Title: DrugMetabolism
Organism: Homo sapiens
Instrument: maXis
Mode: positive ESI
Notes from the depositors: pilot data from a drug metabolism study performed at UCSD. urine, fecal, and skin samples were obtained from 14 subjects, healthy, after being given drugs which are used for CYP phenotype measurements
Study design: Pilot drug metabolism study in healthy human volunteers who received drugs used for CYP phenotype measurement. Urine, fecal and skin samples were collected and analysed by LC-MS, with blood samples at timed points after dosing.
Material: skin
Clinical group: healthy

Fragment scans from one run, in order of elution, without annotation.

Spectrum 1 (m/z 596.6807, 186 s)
89.0551 [602]
133.0835 [1000]
155.0987 [121]
166.0932 [100]
177.1075 [351]
188.1032 [94]
210.1169 [200]
221.1380 [141]
232.1281 [83]
239.1501 [84]
525.2919 [104]
581.3232 [88]
594.6556 [321]
594.9902 [294]

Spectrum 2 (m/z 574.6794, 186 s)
89.0549 [760]
99.0400 [98]
124.0789 [241]
127.1079 [107]
131.0654 [174]
133.0834 [1000]
146.0918 [114]
155.1027 [197]
177.1126 [543]
221.1385 [110]
239.1446 [97]
351.1921 [126]
365.1371 [396]
386.1867 [112]

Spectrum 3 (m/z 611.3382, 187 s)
89.0553 [356]
133.0827 [374]
134.0863 [57]
144.0733 [68]
155.0947 [55]
177.1100 [136]
188.1037 [56]
221.1406 [78]
265.1626 [56]
569.3117 [58]
604.3459 [71]
609.3318 [490]
609.6671 [204]
611.3372 [1000]

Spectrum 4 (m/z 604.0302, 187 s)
87.0410 [79]
89.0553 [741]
124.0775 [120]
133.0828 [1000]
144.0756 [88]
146.0926 [90]
155.0970 [159]
177.1111 [625]
189.1121 [103]
199.1260 [187]
210.1139 [104]
221.1379 [263]
265.1671 [109]
283.1742 [84]

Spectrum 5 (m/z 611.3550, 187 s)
89.0553 [548]
133.0829 [1000]
144.0742 [299]
146.0925 [197]
155.0961 [129]
166.0879 [152]
177.1084 [525]
188.1002 [192]
210.1140 [120]
221.1350 [186]
569.3083 [119]
604.0081 [164]
609.3347 [690]
609.6681 [496]

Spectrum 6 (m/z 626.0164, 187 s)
89.0550 [85]
133.0829 [189]
144.0735 [31]
166.0874 [41]
177.1105 [122]
199.1208 [33]
221.1376 [51]
540.0042 [31]
541.0057 [38]
622.0263 [250]
623.0309 [1000]
624.0276 [219]
624.3451 [102]
626.0139 [345]

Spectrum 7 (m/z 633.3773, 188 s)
87.0403 [107]
89.0556 [678]
102.0649 [113]
124.0777 [144]
133.0831 [1000]
145.0823 [97]
146.0926 [72]
155.0977 [80]
175.0975 [74]
177.1108 [550]
199.1245 [109]
210.1156 [80]
221.1376 [254]
265.1654 [109]

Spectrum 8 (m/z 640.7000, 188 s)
89.0557 [992]
133.0840 [1000]
155.0964 [158]
166.0904 [209]
177.1095 [476]
265.1586 [126]
276.1497 [133]
283.1762 [130]
437.2390 [138]
525.2856 [178]
557.2283 [173]
613.3415 [278]
638.6806 [532]
639.0170 [710]

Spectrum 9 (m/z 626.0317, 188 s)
89.0553 [49]
133.0827 [64]
177.1112 [44]
540.0023 [34]
622.0316 [247]
623.0330 [1000]
624.0261 [139]
624.3429 [55]

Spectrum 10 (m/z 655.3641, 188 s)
80.0484 [72]
89.0560 [283]
133.0841 [408]
144.0752 [125]
166.0885 [96]
177.1111 [292]
210.1140 [80]
221.1368 [172]
232.1256 [104]
337.1067 [138]
338.1116 [84]
653.3579 [441]
653.6940 [312]
655.3655 [1000]

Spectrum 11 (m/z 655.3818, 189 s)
89.0544 [702]
133.0839 [1000]
144.0751 [377]
177.1115 [984]
188.1014 [295]
221.1376 [403]
232.1331 [361]
265.1656 [249]
337.0982 [495]
338.1107 [187]
569.3032 [308]
581.3057 [236]
653.3564 [954]
653.7004 [699]

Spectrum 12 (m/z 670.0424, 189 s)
89.0555 [357]
133.0823 [576]
144.0743 [89]
151.0351 [85]
155.0962 [93]
166.0873 [95]
177.1108 [352]
221.1388 [106]
254.1385 [78]
349.1832 [96]
657.3644 [77]
668.0299 [262]
668.3688 [418]
670.0383 [1000]

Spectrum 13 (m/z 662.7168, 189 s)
87.0400 [213]
89.0563 [655]
133.0828 [1000]
144.0778 [147]
146.0916 [139]
155.0971 [170]
166.0874 [157]
175.0964 [190]
177.1108 [914]
199.1240 [354]
221.1377 [333]
232.1288 [118]
265.1583 [203]
265.1824 [120]

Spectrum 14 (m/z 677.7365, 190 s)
89.0552 [523]
124.0780 [124]
133.0835 [1000]
134.0873 [127]
145.0813 [163]
155.0970 [151]
177.1110 [465]
188.1018 [102]
199.1261 [125]
221.1382 [399]
232.1292 [93]
265.1669 [152]
337.1038 [110]
365.1407 [204]

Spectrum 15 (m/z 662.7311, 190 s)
89.0544 [898]
90.0609 [107]
101.0526 [151]
133.0848 [1000]
146.0877 [117]
166.0918 [184]
175.0937 [104]
177.1111 [575]
199.1281 [141]
221.1370 [209]
230.1422 [99]
349.2007 [119]
351.2124 [243]
401.2549 [114]

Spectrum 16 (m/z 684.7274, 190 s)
81.0299 [130]
89.0548 [391]
102.0636 [145]
133.0840 [592]
144.0761 [159]
166.0874 [332]
177.1105 [342]
221.1376 [317]
232.1287 [214]
613.3456 [137]
657.3658 [132]
682.7145 [646]
683.0456 [381]
684.7173 [1000]

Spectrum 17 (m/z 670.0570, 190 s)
89.0551 [1000]
133.0848 [652]
175.0946 [185]
177.1123 [424]
188.0984 [182]
267.1743 [179]
327.1855 [169]
349.1181 [205]
649.3310 [182]
657.3706 [209]
667.3693 [176]
668.0319 [381]
668.2371 [195]
668.3710 [523]

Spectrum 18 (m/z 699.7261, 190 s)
89.0547 [195]
133.0829 [325]
166.0865 [208]
177.1093 [321]
178.1160 [102]
221.1373 [107]
243.1517 [128]
305.1742 [118]
613.3274 [90]
697.3849 [282]
697.7245 [348]
698.0606 [325]
698.1632 [93]
699.7217 [1000]

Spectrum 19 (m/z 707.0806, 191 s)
87.0401 [264]
89.0545 [818]
131.0692 [281]
133.0819 [741]
134.0874 [100]
146.0934 [123]
155.0962 [143]
166.0892 [131]
175.0893 [140]
177.1117 [1000]
199.1243 [113]
221.1403 [348]
227.1410 [120]
563.3096 [102]

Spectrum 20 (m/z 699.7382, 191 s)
89.0556 [449]
133.0844 [485]
175.0948 [156]
177.1101 [425]
188.1065 [175]
211.1181 [140]
221.1368 [181]
441.2627 [153]
525.3234 [156]
669.3551 [170]
697.3871 [392]
697.7090 [233]
698.0466 [252]
699.7287 [1000]

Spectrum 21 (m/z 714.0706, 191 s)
81.0255 [123]
83.0400 [121]
87.0384 [161]
89.0545 [598]
131.0818 [150]
133.0833 [641]
166.0943 [199]
177.1108 [348]
221.1366 [109]
481.2634 [123]
613.3361 [132]
712.0588 [246]
712.3975 [411]
714.0681 [1000]

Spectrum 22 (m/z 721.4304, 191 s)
80.0519 [205]
81.0264 [162]
87.0406 [287]
89.0557 [688]
133.0836 [1000]
145.0985 [162]
177.1114 [437]
178.1216 [208]
188.1004 [180]
199.1196 [284]
221.1357 [245]
349.1975 [162]
425.2282 [177]
566.0515 [177]

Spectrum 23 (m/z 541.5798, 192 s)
87.0457 [175]
89.0554 [766]
133.0841 [1000]
155.1005 [521]
164.1028 [139]
177.1126 [376]
178.1142 [201]
221.1391 [167]
337.1050 [142]
496.4586 [131]
539.3086 [217]
539.3574 [129]
539.7952 [186]
540.0465 [137]

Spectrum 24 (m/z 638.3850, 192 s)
81.0278 [194]
89.0569 [913]
124.0782 [483]
133.0821 [1000]
134.0850 [250]
155.0973 [211]
166.0881 [228]
177.1114 [787]
199.1278 [250]
221.1408 [214]
232.1289 [222]
243.1513 [354]
265.1713 [214]
636.8596 [197]

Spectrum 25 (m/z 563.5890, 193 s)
89.0558 [613]
124.0799 [243]
133.0835 [1000]
146.0894 [147]
155.0972 [258]
166.0892 [149]
177.1094 [372]
221.1391 [137]
249.1452 [177]
251.1426 [109]
337.1059 [694]
338.1101 [213]
561.3105 [180]
561.8134 [167]

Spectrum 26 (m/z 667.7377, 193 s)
89.0558 [423]
102.0652 [174]
124.0788 [320]
133.0838 [1000]
146.0932 [244]
155.0957 [183]
177.1106 [475]
188.1040 [124]
199.1257 [298]
221.1348 [176]
243.1538 [218]
265.1675 [141]
337.1028 [170]
365.1426 [137]

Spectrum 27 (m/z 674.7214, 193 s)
89.0558 [333]
125.0565 [276]
133.0841 [1000]
177.1110 [592]
188.1028 [397]
221.1398 [351]
237.1396 [264]
287.1674 [276]
365.1329 [351]
437.2189 [333]
438.2674 [270]
671.3607 [293]
672.7056 [299]
674.7140 [650]

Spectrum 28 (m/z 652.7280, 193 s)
89.0549 [149]
117.0877 [83]
131.0736 [85]
133.0777 [202]
166.0872 [99]
177.1087 [188]
276.1531 [90]
311.1919 [74]
335.1886 [151]
337.1028 [1000]
338.1091 [74]
386.0656 [74]
402.2336 [85]
649.3741 [108]

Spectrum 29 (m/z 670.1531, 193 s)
80.0495 [160]
87.0402 [254]
89.0562 [678]
131.0696 [166]
133.0839 [1000]
146.0926 [251]
155.0971 [352]
177.1108 [609]
199.1224 [254]
221.1377 [337]
265.1625 [317]
298.1712 [157]
416.9171 [166]
668.3651 [160]

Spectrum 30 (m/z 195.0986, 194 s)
101.9356 [77]
135.0396 [137]
136.1180 [71]
139.1121 [100]
146.0576 [74]
149.0977 [63]
159.1133 [87]
173.0038 [79]
173.0840 [82]
176.0743 [82]
177.0525 [79]
181.0387 [77]
183.0839 [79]
195.0993 [1000]

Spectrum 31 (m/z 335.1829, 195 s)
156.0611 [11]
167.0688 [15]
201.1273 [11]
209.1161 [17]
214.0834 [11]
247.1507 [12]
274.9557 [11]
277.1757 [14]
312.1312 [11]
333.0918 [70]
333.1295 [37]
333.1682 [52]
333.2110 [27]
335.1858 [1000]

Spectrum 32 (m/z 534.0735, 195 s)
80.0495 [261]
89.0564 [337]
117.0881 [199]
124.0784 [368]
133.0827 [1000]
144.0729 [285]
146.0916 [320]
155.0933 [268]
175.0912 [186]
177.1108 [378]
210.1172 [217]
221.1303 [175]
225.1094 [265]
531.2744 [210]

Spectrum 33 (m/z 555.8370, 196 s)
80.0487 [347]
89.0554 [626]
102.0588 [281]
124.0775 [708]
133.0818 [987]
144.0750 [196]
146.0930 [337]
155.1003 [401]
166.0891 [260]
177.1120 [1000]
188.1051 [313]
199.1219 [276]
221.1385 [369]
553.3129 [218]

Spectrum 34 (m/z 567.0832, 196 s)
80.0494 [319]
87.0387 [151]
89.0551 [868]
102.0638 [279]
124.0808 [227]
133.0835 [1000]
144.0755 [137]
146.0905 [371]
177.1102 [572]
199.1248 [162]
221.1416 [147]
560.0475 [119]
565.3073 [371]
565.3729 [348]

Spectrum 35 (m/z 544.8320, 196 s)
89.0557 [142]
117.0871 [150]
124.0779 [490]
133.0845 [589]
146.0902 [284]
155.0954 [140]
166.0884 [246]
177.1125 [508]
221.1366 [244]
233.0800 [145]
335.1844 [345]
337.1058 [1000]
338.1103 [175]
543.2859 [114]

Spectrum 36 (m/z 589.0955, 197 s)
80.0481 [190]
89.0561 [821]
102.0630 [374]
124.0786 [759]
133.0838 [1000]
146.0925 [209]
155.0971 [346]
166.0879 [173]
177.1086 [650]
188.1036 [359]
199.1247 [251]
221.1467 [196]
335.1837 [181]
558.0211 [165]

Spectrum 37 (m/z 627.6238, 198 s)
89.0572 [497]
102.0668 [201]
124.0777 [630]
133.0847 [266]
146.0908 [159]
155.0992 [169]
177.1145 [403]
181.0468 [169]
190.1195 [159]
199.1216 [282]
221.1391 [253]
353.2069 [192]
624.0308 [1000]
625.0343 [380]

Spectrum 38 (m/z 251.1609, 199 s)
93.0503 [68]
105.0271 [42]
163.0269 [50]
164.0661 [55]
164.9873 [63]
169.0629 [108]
177.0667 [53]
177.9632 [55]
183.0605 [71]
213.1164 [45]
229.1021 [87]
235.0909 [42]
239.9467 [87]
251.1620 [1000]

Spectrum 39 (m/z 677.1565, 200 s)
89.0555 [582]
124.0750 [258]
133.0840 [654]
146.0907 [533]
155.0929 [304]
168.1056 [389]
177.1110 [1000]
199.1229 [431]
221.1377 [719]
232.1263 [248]
243.1507 [333]
265.1607 [242]
337.1032 [268]
675.6176 [248]

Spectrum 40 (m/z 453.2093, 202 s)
166.0939 [72]
251.1264 [83]
251.1570 [64]
309.1689 [177]
311.0612 [70]
335.1833 [183]
336.1912 [83]
393.2210 [111]
433.2396 [83]
450.2539 [66]
450.2907 [68]
451.2128 [166]
451.2681 [962]
453.2091 [1000]

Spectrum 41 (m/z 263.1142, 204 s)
261.1096 [1000]
263.1145 [289]

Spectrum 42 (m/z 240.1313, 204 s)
105.0302 [231]
163.0740 [1000]
164.0782 [103]

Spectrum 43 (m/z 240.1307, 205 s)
105.0298 [243]
117.0880 [101]
163.0736 [1000]
164.0769 [91]

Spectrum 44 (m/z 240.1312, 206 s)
105.0298 [270]
117.0878 [120]
163.0738 [1000]
164.0765 [105]

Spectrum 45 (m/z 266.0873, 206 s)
105.0293 [1000]
125.0914 [180]
143.0866 [175]
158.9829 [180]
163.0706 [536]
200.9847 [262]
207.0283 [317]
209.1142 [164]
211.9836 [213]
230.9973 [290]
235.0065 [191]
253.0142 [639]
254.0226 [262]
254.0645 [191]

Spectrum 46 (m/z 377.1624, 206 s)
197.0831 [85]
206.0889 [35]
258.1013 [1000]
259.1039 [79]
295.0852 [49]

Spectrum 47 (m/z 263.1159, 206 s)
261.1092 [1000]
263.1170 [406]

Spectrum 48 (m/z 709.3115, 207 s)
124.0774 [252]
133.0823 [252]
146.0937 [137]
155.0941 [231]
166.0902 [212]
179.1058 [159]
210.1172 [166]
221.1388 [139]
265.1415 [127]
365.1399 [245]
471.1884 [1000]
472.2001 [228]
704.2418 [142]
707.3993 [135]

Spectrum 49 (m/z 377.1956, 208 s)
99.0408 [89]
113.0504 [67]
146.0903 [73]
149.0553 [80]
153.1260 [95]
155.1078 [62]
166.0234 [58]
246.1015 [64]
249.1464 [60]
258.0767 [71]
341.1889 [67]
375.2001 [93]
375.2389 [91]
377.1916 [1000]

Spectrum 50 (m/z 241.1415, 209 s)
135.0892 [84]
141.9587 [73]
160.9906 [75]
163.0795 [142]
164.0754 [260]
177.1606 [95]
179.0488 [78]
185.9813 [64]
186.0857 [84]
190.0792 [89]
211.0729 [70]
214.9293 [67]
218.0778 [78]
241.1395 [1000]

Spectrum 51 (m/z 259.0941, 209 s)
133.0879 [8]
160.0577 [11]
160.0787 [12]
183.1708 [8]
184.0759 [13]
185.9949 [8]
195.1051 [13]
213.0741 [10]
216.0909 [11]
225.1451 [12]
227.0706 [10]
238.1361 [9]
239.1485 [8]
259.0941 [1000]

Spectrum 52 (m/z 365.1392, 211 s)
83.0817 [43]
99.0387 [64]
105.0294 [48]
145.1102 [43]
153.0900 [42]
175.1177 [34]
243.1008 [42]
255.0985 [35]
273.1040 [44]
289.0734 [34]
320.1735 [39]
363.1809 [83]
363.2140 [156]
365.1371 [1000]

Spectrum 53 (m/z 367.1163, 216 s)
139.0723 [72]
177.0859 [74]
183.0711 [72]
257.0781 [77]
288.1302 [74]
320.1118 [74]
321.1196 [74]
327.1311 [69]
334.1517 [100]
335.1969 [69]
365.1353 [1000]
365.1905 [407]
365.2367 [249]
367.1135 [469]

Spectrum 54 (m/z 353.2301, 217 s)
123.0440 [87]
175.1094 [56]
189.0822 [49]
193.0513 [56]
208.1331 [46]
213.1682 [62]
239.9620 [44]
261.0670 [52]
267.1174 [61]
268.1230 [46]
269.1292 [44]
349.0526 [49]
351.2138 [270]
353.2306 [1000]

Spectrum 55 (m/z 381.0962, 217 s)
81.0583 [231]
111.0768 [264]
112.0824 [248]
151.0359 [231]
174.0736 [314]
185.0812 [240]
211.1436 [256]
231.1016 [198]
233.0795 [1000]
263.0840 [273]
266.0056 [207]
329.2012 [240]
349.2066 [248]
379.2059 [430]

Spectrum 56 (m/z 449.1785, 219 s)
89.0568 [214]
105.0278 [54]
149.0210 [492]
149.0568 [1000]
150.0587 [55]
193.0858 [254]
194.0887 [66]
229.0657 [78]
237.0757 [89]
335.1889 [37]
393.0924 [33]
447.2345 [71]
449.1789 [819]

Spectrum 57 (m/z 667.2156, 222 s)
133.0851 [45]
321.2101 [48]
335.1806 [79]
337.0589 [32]
337.1053 [397]
338.1086 [57]
353.1009 [1000]
353.1982 [37]
354.1005 [190]
355.1112 [49]
519.2690 [37]
549.2352 [45]
573.6279 [34]
609.2450 [60]

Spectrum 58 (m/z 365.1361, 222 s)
123.0013 [39]
151.0933 [41]
181.0984 [43]
208.1364 [46]
263.2061 [59]
267.0495 [64]
281.1461 [43]
283.1756 [42]
293.2043 [48]
308.1234 [45]
311.9610 [52]
363.1812 [72]
363.2222 [126]
365.1348 [1000]

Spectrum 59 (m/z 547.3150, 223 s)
227.1338 [119]
233.0773 [295]
261.1100 [154]
277.1353 [114]
335.1843 [260]
337.1041 [1000]
359.2099 [184]
373.2156 [141]
387.1948 [135]
401.2126 [165]
511.3432 [127]
529.3043 [295]
545.3030 [224]
545.3435 [373]

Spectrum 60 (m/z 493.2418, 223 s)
285.0647 [48]
293.1397 [44]
303.0623 [77]
323.1358 [48]
328.0831 [45]
339.0318 [47]
350.1512 [45]
363.1822 [47]
455.2828 [48]
474.2435 [44]
490.2890 [84]
491.2640 [144]
491.3415 [57]
493.2428 [1000]

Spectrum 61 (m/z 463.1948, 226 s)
124.0813 [25]
135.1133 [31]
241.1183 [43]
254.0651 [24]
255.1476 [29]
279.1271 [25]
298.1392 [24]
347.1070 [43]
350.1397 [41]
355.1962 [24]
427.2889 [36]
461.2408 [59]
461.2844 [27]
463.1938 [1000]

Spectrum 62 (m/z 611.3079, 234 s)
146.0893 [51]
271.1658 [52]
326.1244 [64]
423.1758 [51]
424.2035 [60]
434.7363 [57]
438.2207 [70]
453.7662 [51]
608.3619 [84]
608.6730 [64]
609.2448 [83]
609.3254 [112]
609.3597 [195]
611.3114 [1000]

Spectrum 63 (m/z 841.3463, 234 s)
187.1093 [23]
195.0996 [25]
275.0541 [26]
280.0926 [23]
400.2199 [28]
541.2391 [32]
601.2570 [34]
662.3068 [39]
721.3131 [85]
722.2881 [23]
781.3191 [187]
782.3318 [100]
837.2268 [24]
841.3442 [1000]

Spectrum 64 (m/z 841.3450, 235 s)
221.1376 [14]
227.1254 [13]
339.2017 [13]
440.7582 [11]
481.2221 [11]
482.2380 [11]
541.2457 [16]
601.2618 [22]
661.2974 [20]
721.3061 [47]
722.3102 [19]
781.3207 [126]
782.3311 [43]
841.3450 [1000]

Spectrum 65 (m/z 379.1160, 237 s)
123.0774 [44]
135.1133 [41]
143.1009 [44]
173.1541 [44]
182.9467 [58]
211.0940 [44]
251.1269 [80]
257.0793 [99]
265.1270 [47]
285.1115 [44]
315.2279 [48]
365.2589 [45]
377.2361 [115]
379.1166 [1000]

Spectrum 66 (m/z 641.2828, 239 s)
171.0999 [41]
197.0122 [30]
221.0754 [28]
227.0510 [48]
227.1303 [75]
281.1442 [32]
282.1550 [30]
356.0775 [30]
419.2563 [30]
453.1791 [267]
454.1811 [40]
471.1949 [100]
639.3317 [68]
641.2850 [1000]

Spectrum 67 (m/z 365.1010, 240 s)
113.0932 [29]
129.0485 [27]
180.1083 [29]
180.9871 [43]
211.0966 [31]
237.0536 [47]
237.1174 [28]
283.0226 [28]
286.1819 [27]
293.1054 [27]
363.1864 [49]
363.2115 [85]
363.2454 [41]
365.1004 [1000]

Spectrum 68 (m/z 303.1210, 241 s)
125.0919 [65]
204.0554 [91]
208.0494 [85]
240.2703 [74]
241.0428 [76]
243.1420 [85]
250.2539 [96]
256.2621 [116]
268.2672 [193]
272.1486 [110]
286.2709 [108]
295.1782 [94]
301.1629 [136]
303.1230 [1000]

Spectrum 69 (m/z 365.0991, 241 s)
121.1025 [136]
153.0931 [160]
162.9838 [141]
180.9876 [1000]
198.9901 [174]
237.0727 [136]
238.1107 [131]
270.9659 [131]
276.1476 [146]
281.1396 [155]
302.2991 [155]
323.0773 [169]
363.1907 [305]
365.0962 [559]

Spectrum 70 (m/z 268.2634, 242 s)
99.0770 [29]
123.1100 [23]
153.0890 [27]
154.9654 [21]
161.1353 [21]
165.0874 [40]
167.1085 [29]
223.1286 [28]
228.1034 [25]
231.2098 [32]
250.1530 [31]
251.1771 [32]
255.0949 [23]
268.2621 [1000]

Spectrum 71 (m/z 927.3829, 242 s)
365.2097 [11]
387.2023 [10]
507.2359 [21]
568.2582 [12]
627.2805 [19]
687.2951 [15]
747.3251 [14]
807.3411 [66]
808.3313 [14]
867.3625 [185]
868.3606 [58]
869.3558 [33]
925.3544 [12]
927.3812 [1000]

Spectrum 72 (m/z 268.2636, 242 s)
83.0439 [53]
107.0763 [77]
123.1150 [53]
125.0921 [114]
127.0958 [58]
163.9678 [48]
178.0242 [51]
205.1964 [56]
215.1779 [53]
223.2101 [75]
231.1484 [80]
237.1159 [58]
251.1960 [58]
268.2639 [1000]

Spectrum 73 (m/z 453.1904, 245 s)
133.0857 [143]
171.1172 [102]
183.1104 [122]
194.1973 [102]
200.0736 [105]
293.1331 [102]
301.2249 [116]
327.2133 [105]
369.1924 [112]
432.2184 [102]
451.2310 [313]
451.2620 [310]
451.3348 [109]
453.1913 [1000]

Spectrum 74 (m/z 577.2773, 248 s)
89.0545 [114]
117.0925 [90]
155.1323 [104]
159.0946 [80]
169.0828 [85]
261.1064 [179]
311.1255 [1000]
312.1291 [187]
313.1184 [154]
329.1294 [90]
337.1068 [301]
338.1090 [301]
429.7657 [87]
575.3268 [261]

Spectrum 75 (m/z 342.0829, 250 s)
105.0298 [843]
106.0337 [52]
149.0580 [1000]
150.0633 [53]
182.9736 [62]
212.9835 [82]
238.9999 [211]
265.0157 [161]
267.0183 [82]
281.0311 [46]
283.0263 [781]
284.0304 [85]
285.0296 [116]
342.0818 [189]

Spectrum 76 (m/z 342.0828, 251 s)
105.0295 [1000]
149.0579 [933]
150.0613 [100]
182.9720 [69]
212.9807 [67]
220.9903 [81]
238.9986 [147]
265.0145 [244]
267.0188 [65]
281.0288 [74]
283.0269 [799]
284.0297 [116]
285.0269 [155]
342.0812 [138]

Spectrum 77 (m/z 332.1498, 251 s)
105.0305 [74]
149.0576 [1000]
150.0611 [100]

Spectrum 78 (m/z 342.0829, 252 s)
105.0297 [737]
106.0340 [88]
149.0580 [1000]
163.0722 [97]
194.9726 [74]
239.0002 [214]
265.0137 [209]
267.0194 [105]
281.0288 [58]
283.0266 [874]
284.0295 [115]
285.0270 [141]
340.1115 [73]
342.0836 [134]

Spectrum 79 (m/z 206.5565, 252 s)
81.0269 [94]
82.0281 [61]
95.0827 [52]
105.0301 [1000]
106.0421 [68]
107.0285 [71]
137.0984 [73]
160.9884 [169]
176.0854 [68]
178.9979 [174]
182.9793 [59]
195.0479 [231]
197.0103 [263]
204.0518 [301]

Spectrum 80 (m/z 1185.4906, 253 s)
203.0828 [14]
850.9041 [14]
885.3552 [18]
885.4176 [13]
945.4077 [19]
1005.4380 [13]
1006.4288 [16]
1050.9678 [13]
1065.4387 [40]
1066.4476 [29]
1125.4653 [73]
1126.4650 [26]
1127.4761 [22]
1185.4913 [1000]

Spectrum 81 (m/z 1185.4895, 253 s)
503.2676 [15]
526.1739 [15]
563.3030 [16]
563.6968 [12]
1005.4262 [18]
1006.4333 [23]
1065.4496 [35]
1066.4475 [16]
1067.4482 [19]
1125.4741 [68]
1126.4916 [22]
1127.4741 [23]
1168.2885 [12]
1185.4884 [1000]

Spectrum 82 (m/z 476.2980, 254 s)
89.0575 [38]
133.0843 [64]
157.1025 [27]
177.1093 [54]
207.0522 [28]
235.1347 [27]
287.2408 [28]
336.2479 [27]
351.0205 [30]
373.2235 [32]
473.2896 [149]
473.3246 [46]
473.7926 [78]
476.2958 [1000]

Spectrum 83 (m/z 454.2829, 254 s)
89.0546 [87]
124.0727 [33]
133.0809 [40]
150.0553 [25]
155.0988 [27]
177.1080 [35]
210.1032 [23]
373.2269 [25]
391.2484 [26]
450.4643 [24]
451.2761 [26]
451.7772 [48]
452.2680 [39]
454.2827 [1000]

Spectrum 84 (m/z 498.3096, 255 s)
89.0571 [82]
102.0764 [67]
133.0829 [79]
149.0583 [332]
214.1742 [55]
324.1870 [72]
341.2201 [102]
413.3553 [58]
425.2652 [55]
463.2602 [58]
495.2426 [76]
495.2989 [70]
495.8082 [112]
498.3108 [1000]

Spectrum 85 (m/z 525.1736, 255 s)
149.0604 [22]
262.9922 [33]
305.0961 [44]
313.1004 [27]
319.0593 [25]
333.0956 [20]
341.1696 [28]
368.2401 [23]
375.1226 [24]
449.1905 [30]
491.3806 [30]
523.2632 [48]
523.3162 [34]
525.1741 [1000]

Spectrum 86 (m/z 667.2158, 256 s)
337.1051 [1000]
338.1093 [220]
339.2502 [63]
353.0992 [82]
665.4460 [474]

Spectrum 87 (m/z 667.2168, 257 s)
337.1048 [1000]
337.2343 [54]
338.1069 [208]
353.0980 [103]
371.2101 [30]
665.4452 [440]

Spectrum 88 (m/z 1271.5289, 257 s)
411.2451 [9]
642.9196 [10]
1031.4209 [15]
1032.4636 [14]
1091.4717 [12]
1151.4758 [25]
1152.5000 [10]
1211.5067 [73]
1212.5012 [20]
1212.5353 [22]
1212.5933 [11]
1213.5227 [14]
1214.5073 [12]
1271.5283 [1000]

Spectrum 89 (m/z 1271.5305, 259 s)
211.1496 [11]
830.3782 [12]
851.3970 [15]
862.6333 [13]
912.4261 [12]
1091.4501 [29]
1092.4386 [12]
1092.4800 [15]
1151.4712 [43]
1152.4631 [16]
1211.5070 [69]
1212.5012 [44]
1213.5120 [38]
1271.5281 [1000]

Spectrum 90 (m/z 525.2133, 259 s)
89.0550 [33]
133.0856 [29]
137.0922 [27]
229.0888 [26]
303.0801 [25]
375.1227 [29]
385.1546 [45]
404.1805 [29]
409.1187 [50]
489.3690 [43]
523.1634 [47]
523.2096 [27]
523.3192 [73]
525.2092 [1000]

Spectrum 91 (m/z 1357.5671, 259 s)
495.9674 [15]
806.7987 [15]
1118.4692 [16]
1177.5281 [16]
1178.5010 [17]
1237.5203 [47]
1238.5278 [22]
1297.5464 [86]
1298.5389 [46]
1299.5468 [27]
1300.5585 [13]
1353.6041 [14]
1355.5229 [18]
1357.5646 [1000]
